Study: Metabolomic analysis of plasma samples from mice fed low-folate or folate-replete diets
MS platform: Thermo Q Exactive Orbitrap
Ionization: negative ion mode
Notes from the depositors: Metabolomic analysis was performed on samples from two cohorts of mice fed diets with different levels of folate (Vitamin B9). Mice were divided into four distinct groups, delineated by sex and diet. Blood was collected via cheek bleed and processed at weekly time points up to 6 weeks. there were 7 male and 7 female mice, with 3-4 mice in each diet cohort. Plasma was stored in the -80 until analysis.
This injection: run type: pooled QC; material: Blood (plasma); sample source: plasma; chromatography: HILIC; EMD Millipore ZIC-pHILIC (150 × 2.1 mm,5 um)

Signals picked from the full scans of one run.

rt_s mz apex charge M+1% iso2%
114 457.237 6.1e5 - - -
114 183.139 3.4e5 - - -
114 193.124 2.9e5 - - -
114 438.272 2.9e5 - - -
114 478.295 2.8e5 - - -
115 556.328 1.3e7 1 27 6
115 452.279 6.0e5 1 25 -
115 494.326 5.5e5 1 36 -
115 554.312 4.3e5 1 30 -
115 226.145 3.3e5 - - -
115 460.259 3.0e5 - - -
116 157.124 6.2e6 1 9 -
116 169.124 6.5e5 - - -
116 149.010 5.9e5 - - -
116 166.041 3.0e5 - - -
117 230.997 9.6e6 1 9 4
117 151.040 9.8e5 1 10 -
117 498.290 5.0e5 1 29 -
117 172.143 3.4e5 - - -
117 270.208 2.8e5 - - -
118 167.108 3.2e5 - - -
119 165.092 1.3e6 1 10 -
119 321.045 1.2e6 1 19 -
122 143.108 4.4e6 1 9 -
122 245.049 3.5e5 1 14 -
123 155.108 3.7e5 - - -
124 200.130 5.4e5 1 11 -
124 307.065 2.8e5 - - -
125 242.177 8.9e6 1 14 1
125 198.114 7.8e5 1 11 -
126 94.981 3.5e6 - - -
126 225.008 4.3e5 - - -
127 302.027 5.5e5 1 13 34
127 391.286 4.4e5 1 27 -
129 129.092 4.4e6 1 9 -
129 514.285 1.6e6 1 28 3
129 171.103 7.2e5 1 10 -
129 187.008 5.5e5 1 6 -
130 237.125 1.1e6 1 12 -
130 228.161 1.0e6 1 11 -
130 153.020 8.6e5 1 8 -
130 283.192 3.4e5 - - -
130 378.242 3.3e5 1 27 -
130 141.092 3.0e5 - - -
131 300.182 1.9e6 1 16 -
131 172.098 1.2e6 - - -
131 214.145 8.9e5 1 10 -
131 257.176 5.7e5 1 14 -
131 281.176 4.6e5 - - -
131 443.157 3.3e5 - - -
131 269.176 3.0e5 - - -
131 237.187 2.9e5 - - -
131 267.161 2.9e5 - - -
131 185.028 2.9e5 1 11 -
131 179.035 2.7e5 - - -
132 129.056 4.5e6 1 6 -
132 115.077 4.2e6 1 6 -
132 216.088 2.4e6 1 10 -
132 407.281 1.1e6 1 25 -
132 309.102 1.1e6 1 12 -
132 170.046 1.0e6 1 7 -
132 128.036 7.2e5 - - -
132 242.140 4.4e5 1 11 -
132 241.145 3.9e5 - - -
132 412.118 3.4e5 - - -
133 206.083 6.6e5 1 13 -
137 194.906 2.6e5 - - -
139 172.958 6.9e5 - - -
143 222.027 2.7e5 - - -
148 172.992 1.7e7 1 7 5
150 94.981 3.5e6 - - -
151 166.055 3.1e6 - - -
152 91.022 1.3e6 1 3 -
158 128.997 3.2e5 - - -
160 192.067 8.8e5 1 12 -
162 253.018 3.2e5 1 13 -
168 202.073 3.3e5 1 11 -
169 115.040 9.0e5 1 5 -
172 94.981 3.4e6 - - -
172 101.061 4.2e5 1 5 -
173 188.987 1.8e6 1 7 5
179 178.051 3.5e5 1 11 -
181 166.055 3.1e6 - - -
183 190.055 2.6e5 - - -
185 217.018 4.0e5 1 9 4
186 121.030 1.2e6 1 7 -
187 166.055 3.1e6 - - -
189 172.958 7.6e5 - - -
192 203.998 2.8e5 - - -
193 117.056 4.9e5 1 5 -
196 186.114 1.6e6 1 9 -
198 172.958 7.3e5 - - -
201 94.981 3.4e6 - - -
201 91.022 6.2e5 - - -
203 188.003 3.3e5 1 7 -
208 202.052 1.1e6 1 12 -
208 124.992 7.9e5 - - -
208 376.017 3.0e5 1 19 6
209 94.981 3.6e6 - - -
209 91.022 6.3e5 - - -
